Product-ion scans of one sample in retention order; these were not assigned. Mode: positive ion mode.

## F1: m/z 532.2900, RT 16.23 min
strong (>30%): 390.2689 391.2661
medium (5-30%): 389.3044 486.3546

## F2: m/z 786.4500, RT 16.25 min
strong (>30%): 184.0031 285.0433 291.2010 769.4636
medium (5-30%): 196.9691 235.0678 241.0669 247.1630 279.1728 283.0355 284.0451 292.1869 299.1576 317.2230 329.0998 335.2180 336.2175 373.1524 417.1675 461.2216 643.3283 768.4782

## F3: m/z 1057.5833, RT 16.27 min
strong (>30%): 387.2787 528.3288 530.3005
medium (5-30%): 389.3299
weak (<5%): 529.3377

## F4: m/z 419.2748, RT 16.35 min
strong (>30%): 363.1718
medium (5-30%): 401.1942
weak (<5%): 159.0781

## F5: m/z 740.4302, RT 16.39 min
strong (>30%): 283.0406 291.2098 335.2075 597.2889 723.4413
medium (5-30%): 150.9540 194.9921 209.0466 235.0796 239.0130 247.1576 255.1035 273.1854 279.0942 289.2440 299.1559 317.2180 327.0492 371.0711 415.1237 722.7094
weak (<5%): 165.0294

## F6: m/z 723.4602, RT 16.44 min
strong (>30%): 296.1600 340.1970 440.3253 471.3061 484.3640 515.3259 572.4192 632.4625 706.4738
medium (5-30%): 239.1024 252.1412 310.1882 384.2436 427.3044 428.2775 441.3251 528.3998 559.3802 575.3350 589.3661 616.4671 660.4304

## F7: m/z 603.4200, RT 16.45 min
strong (>30%): 543.4176 586.3909
medium (5-30%): 235.0781 291.2219 335.2523 461.2471 587.4064

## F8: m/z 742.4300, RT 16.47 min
strong (>30%): 285.0326 291.1905 335.2068 599.2805 725.4398
medium (5-30%): 152.9403 196.9696 235.1409 241.0043 247.1575 255.1422 283.0142 284.0839 292.1806 299.1200 317.2208 329.0633 336.2081 373.1178 417.1259 598.3054 724.4178

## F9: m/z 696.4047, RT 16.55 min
strong (>30%): 150.9565 283.0557 291.1909 335.2161 553.2296 679.4076
medium (5-30%): 165.0376 194.9757 209.0770 235.0843 239.0126 247.1474 253.0843 255.1087 279.1107 317.2881 327.0401 371.1303 379.2638 678.3363
weak (<5%): 191.1371 415.2235

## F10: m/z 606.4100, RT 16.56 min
strong (>30%): 589.4518
medium (5-30%): 235.0818 265.3019 291.2535 292.2511 293.2033 337.3144 409.2612 462.3313 463.2325 588.4915
weak (<5%): 236.0941

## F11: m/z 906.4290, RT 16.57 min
strong (>30%): 511.2242 703.3775 795.5103
medium (5-30%): 227.0920 419.2513 888.6128 889.5786
weak (<5%): 569.4025 770.3474 871.5066

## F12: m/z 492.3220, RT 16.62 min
strong (>30%): 475.3120
medium (5-30%): 421.2950 422.2785 436.2358 474.3296 483.7854
weak (<5%): 492.3200

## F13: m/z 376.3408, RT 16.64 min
strong (>30%): 376.3369
medium (5-30%): 166.0734 284.2855 328.2964 358.2841
weak (<5%): 87.1109 255.1943 285.3176 288.3167 296.2527 305.1396 306.2281 314.3568 315.2892 316.2269 320.1985 329.3469 330.3089 332.3335 333.2342 357.3424 359.2839

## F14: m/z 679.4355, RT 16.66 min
strong (>30%): 296.1468 440.3246 471.3329 528.4075 531.2900 662.4709
medium (5-30%): 239.0989 252.1361 310.1889 340.2218 384.2446 396.3217 427.3109 441.3346 484.3853 515.3503 572.4489 588.4358 603.4017 616.4320 619.4433 661.4507

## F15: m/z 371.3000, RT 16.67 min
strong (>30%): 227.1086 228.1172 354.2521
medium (5-30%): 353.3886 355.0693
weak (<5%): 315.1551

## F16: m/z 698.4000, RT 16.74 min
strong (>30%): 285.0689 291.2209 335.2384 555.2697 681.4202
medium (5-30%): 152.9985 165.0550 197.0059 209.0704 235.1357 241.0315 247.1795 253.0957 255.1288 283.0969 292.2397 317.2448 329.1212 373.1048 554.4059 680.5342
weak (<5%): 284.1036

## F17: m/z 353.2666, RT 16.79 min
strong (>30%): 227.1078 297.1497 335.2349
medium (5-30%): 133.0593 291.2373 307.1942 315.2160 317.2390 325.2164
weak (<5%): 279.1395 311.2164 336.2195

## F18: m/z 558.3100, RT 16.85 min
strong (>30%): 417.2883
medium (5-30%): 415.2553 416.2731 540.3315 541.4162

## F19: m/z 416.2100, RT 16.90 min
strong (>30%): 119.0850 120.0883

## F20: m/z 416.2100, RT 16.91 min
strong (>30%): 119.0341 120.0347
medium (5-30%): 126.9602 132.9987 234.0833 278.1505 295.0757 296.0815 398.2122 399.2679
weak (<5%): 277.0484

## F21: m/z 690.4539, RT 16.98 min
strong (>30%): 587.4420 617.3686 655.4824 672.3409 673.4590
medium (5-30%): 184.0045 304.2712 305.3236 349.3417 447.3551 505.3164 543.3767 549.4671 556.4214 599.4337 630.4536 634.3459 637.3779 644.4959 646.4467 654.4345 660.4240

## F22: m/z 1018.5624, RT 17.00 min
strong (>30%): 439.7329 493.2515 549.4360 777.5103 833.5945 983.6190 1000.6111 1001.6248
medium (5-30%): 263.2761 480.2484 518.4771 519.3221 548.7944 759.0115 793.4863 817.7506 820.7596 856.6915 873.5277 917.1263 980.4929 986.7205

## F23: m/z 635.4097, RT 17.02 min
strong (>30%): 296.1696 471.3094 484.3568 617.4280 618.4542
medium (5-30%): 239.1112 252.1420 310.2034 340.2272 383.2740 396.2975 427.3123 440.3252 441.3257 487.2952 528.3909 535.3989 544.3948 559.4227 565.4000 572.3826 575.3807

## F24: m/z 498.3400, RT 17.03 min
strong (>30%): 184.0724 185.0762 441.2143 442.2176
medium (5-30%): 104.0700 186.0768 239.1263 270.2775 316.1729 415.3158 416.3164

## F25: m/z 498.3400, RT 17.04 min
strong (>30%): 184.0413 185.0273 479.3801 480.3559
medium (5-30%): 186.0544 441.2318 442.2398
weak (<5%): 478.3793

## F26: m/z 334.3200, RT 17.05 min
strong (>30%): 122.0386 123.0396
medium (5-30%): 74.0865 124.0234 262.1210 266.0975 285.2534 315.2795 316.2556
weak (<5%): 306.1565

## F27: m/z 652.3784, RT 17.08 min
strong (>30%): 150.9391 283.0667 291.2052 335.2434 509.2351 635.3771
medium (5-30%): 165.0420 194.9961 209.0771 235.0870 239.0275 247.1949 253.1050 317.2180 327.0737 371.1377
weak (<5%): 191.0473 259.1688 279.1420 297.1308 634.5126

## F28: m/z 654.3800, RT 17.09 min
strong (>30%): 152.9568 285.0568 291.2008 335.2292 510.2482 511.2182 597.3701 636.4042 637.3831
medium (5-30%): 150.9580 209.0619 233.1206 247.1853 259.1364 283.0490 284.0618 292.2073 329.0832 336.2350 509.2458 518.3292 598.3574

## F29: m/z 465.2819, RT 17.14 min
strong (>30%): 437.2962
medium (5-30%): 237.1048 353.2130 391.2860 409.2354 419.2722 447.2561

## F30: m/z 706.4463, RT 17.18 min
strong (>30%): 689.4565
medium (5-30%): 184.0109 235.0496 305.2611 599.3097 615.3732 633.3411 637.4520 655.3541 671.3746 688.4668

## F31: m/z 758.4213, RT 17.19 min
strong (>30%): 493.2336 741.3394
medium (5-30%): 183.9801 573.3022
weak (<5%): 289.1458 529.3417

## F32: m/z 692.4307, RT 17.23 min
strong (>30%): 619.3057 675.4194
medium (5-30%): 563.2867 601.3319 657.4077 674.3728
weak (<5%): 184.0051 545.3824 557.3395 575.3492 632.4478

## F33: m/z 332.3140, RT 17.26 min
strong (>30%): 122.0361 284.2731 314.2843

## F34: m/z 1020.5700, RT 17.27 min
strong (>30%): 494.3264 550.2982 778.4452 779.5164 835.5214 1003.6567
medium (5-30%): 265.2230 493.4571 495.3463 549.3834 551.3632 777.4249 834.4911 1002.4742
weak (<5%): 795.5630

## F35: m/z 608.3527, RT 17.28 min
strong (>30%): 465.1848 591.3655
medium (5-30%): 150.9608 165.0398 209.0606 239.0441 253.0787 283.0467 291.2021 327.0713 335.2181 552.3431
weak (<5%): 195.0051 590.5136

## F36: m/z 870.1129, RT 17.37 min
strong (>30%): 496.0708
medium (5-30%): 339.9627 514.0457 852.6435 853.2740

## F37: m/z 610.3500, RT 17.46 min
strong (>30%): 467.1827 593.3384
medium (5-30%): 152.9571 165.0239 209.0563 253.0854 285.0624 291.1832 329.0791 335.2229 355.0656 466.1953 592.3615
weak (<5%): 150.9477 196.9855 241.0061 283.0346 292.2012 465.1740

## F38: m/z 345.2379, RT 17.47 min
strong (>30%): 245.1391 327.2161
medium (5-30%): 233.0980 289.1711 313.2186 315.2216

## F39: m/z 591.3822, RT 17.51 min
strong (>30%): 296.1865 427.3031 440.3205 515.3535 574.4100
medium (5-30%): 208.1005 239.1201 252.1538 283.1000 334.2134 339.2188 380.2771 383.2794 410.3112 443.2793 457.2858 471.2812 484.3940 485.3598 500.3743 528.3574 573.4306

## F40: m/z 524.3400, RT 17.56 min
strong (>30%): 184.0370 505.3646 506.3739
medium (5-30%): 185.0247 186.0480

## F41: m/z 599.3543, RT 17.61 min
strong (>30%): 437.2516 543.3105
medium (5-30%): 221.0698 395.2406 581.3201
weak (<5%): 323.2378 347.1963

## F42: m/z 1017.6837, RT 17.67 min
strong (>30%): 496.3354 522.3434 625.4458
medium (5-30%): 478.3275 504.3398 510.3524 536.3674 679.4126

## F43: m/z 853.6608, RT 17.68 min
strong (>30%): 522.3631
medium (5-30%): 523.3651 524.3452 569.2850 609.3293 793.5626 836.5513

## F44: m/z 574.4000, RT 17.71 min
strong (>30%): 291.1912 431.2157 557.3644
medium (5-30%): 161.0335 165.0331 184.0291 209.0482 235.0549 249.0840 253.0564 335.2155 417.2010 556.5006
weak (<5%): 247.1617 293.1225

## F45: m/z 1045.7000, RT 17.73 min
strong (>30%): 522.3773 523.3687 524.3717
medium (5-30%): 504.3520 505.3585 506.3685 536.3955 537.3771 538.3763 706.4656 707.4493
weak (<5%): 705.4557

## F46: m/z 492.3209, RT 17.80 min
strong (>30%): 475.3093
medium (5-30%): 351.2797 419.2628 436.2625 457.2864 474.3621
weak (<5%): 403.2888

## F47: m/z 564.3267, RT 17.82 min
strong (>30%): 421.1170
medium (5-30%): 150.9218 209.0424 283.0632 291.2070 335.2381 547.3035

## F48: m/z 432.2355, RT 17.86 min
strong (>30%): 414.2630 415.2360
medium (5-30%): 129.0318 288.3474 317.2614 320.9475 322.9585 361.2461 362.2049 386.3478 413.3926 416.0410
weak (<5%): 145.0604 270.2840 343.9774 345.2957 376.1743 397.2521

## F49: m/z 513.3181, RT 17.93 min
strong (>30%): 359.2119 457.2684 475.2877 477.2403 495.3576 496.3951
medium (5-30%): 225.1789 253.1080 302.1124 319.3334 330.2015 331.2494 379.0818 393.1205 453.3279 467.2951 470.4778 478.1129 483.3668 494.4733 504.1967 504.9179

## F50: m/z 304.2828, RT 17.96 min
strong (>30%): 122.0553 256.2553 286.2307 287.1583
medium (5-30%): 86.0811 118.0959 180.1910 242.2431 248.1312 257.2226 285.2401
weak (<5%): 233.1964 258.1625

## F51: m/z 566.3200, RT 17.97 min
strong (>30%): 423.1475
medium (5-30%): 152.9470 209.0652 285.0565 291.1943 335.2193 422.1861 549.2720

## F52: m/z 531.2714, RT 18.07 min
strong (>30%): 387.2363 389.3375 390.3387 411.2059 513.3837
medium (5-30%): 117.0658 119.0587 133.0366 235.1558 243.1017 279.1123 291.2264 307.1179 335.2570 373.1998 388.2434 397.2177 512.3705 514.3744

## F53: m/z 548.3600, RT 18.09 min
strong (>30%): 397.2745 419.1216 442.3239 472.3379 531.3506
medium (5-30%): 265.1587 340.2216 353.2467 367.2461 379.2438 384.2485 396.2485 400.2332 413.2703 414.2452 425.2951 428.2656 441.3008 457.4025 471.4875 485.3412 530.3365

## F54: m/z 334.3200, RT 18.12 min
strong (>30%): 130.8758 142.8989 187.0712 220.0649 250.9875 271.2788 285.2964 294.8553 334.3206

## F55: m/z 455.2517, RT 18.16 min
strong (>30%): 381.2058 437.2945
medium (5-30%): 314.2729 385.3026 399.2050 446.7789
weak (<5%): 315.1518

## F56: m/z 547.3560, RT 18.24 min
strong (>30%): 396.2615 441.3150 471.3231 484.3192 530.3649
medium (5-30%): 252.1349 290.1764 339.2268 352.2440 353.2343 366.2539 378.2188 383.2733 385.2522 399.2253 411.2469 413.2238 424.2950 427.2329 440.4150 456.3420 529.3635

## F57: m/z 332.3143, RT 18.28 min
strong (>30%): 122.0537 284.2790 314.2798 332.3111
weak (<5%): 118.0672 313.3864

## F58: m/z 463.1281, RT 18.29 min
strong (>30%): 197.0188 351.2050 353.2007 389.1754
medium (5-30%): 105.0542 120.9187 157.0218 208.8194 286.1460 298.1554 333.2387 407.2322 417.3313 424.2382 435.3241

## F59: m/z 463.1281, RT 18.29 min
strong (>30%): 389.1355 407.2081 417.2708 431.2966 445.2885 446.1754
medium (5-30%): 196.9707 347.3455 360.3009 379.2693 381.2654 383.3463 390.1981 393.2706 406.3573 416.3502 419.3343 420.3036 427.2935 435.2728 444.3143 454.1862

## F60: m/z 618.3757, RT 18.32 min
strong (>30%): 531.2623 600.2825 601.4068
medium (5-30%): 279.2180 289.2244 291.1794 335.2710 364.2661 433.2028 461.2800 475.3724 477.3746 562.3501 572.1420 573.4386 575.4988 582.4487 588.4207 609.2121
weak (<5%): 235.0957 336.2204 583.4238

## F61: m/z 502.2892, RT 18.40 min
strong (>30%): 459.2564 485.3256
medium (5-30%): 163.9675 361.2616 484.3079

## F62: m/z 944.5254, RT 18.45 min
strong (>30%): 549.5541 569.4287 684.6003 703.4712 793.4868 833.5603 909.7004 926.5451 927.4435
medium (5-30%): 701.3318 741.3854 745.4364 759.6777 807.4506 808.3489 823.4330 832.6229 857.5597 859.4871 888.5198 900.4194 905.2826

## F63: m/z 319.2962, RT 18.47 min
strong (>30%): 151.0143 301.2700
medium (5-30%): 89.0720 95.0875 109.0746 123.0880 133.0434 221.1529 249.1388 257.1911 263.1844
weak (<5%): 135.0667 137.0743 235.1542

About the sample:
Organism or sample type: Homo sapiens
Instrument: LTQ Orbitrap Velos
Preparation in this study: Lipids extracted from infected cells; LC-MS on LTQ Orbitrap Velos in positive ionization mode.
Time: 0 h post-infection
Dose: MOI 5
Material: cells
Treatment: icSARS-CoV infection
Strain: 2B4
Method: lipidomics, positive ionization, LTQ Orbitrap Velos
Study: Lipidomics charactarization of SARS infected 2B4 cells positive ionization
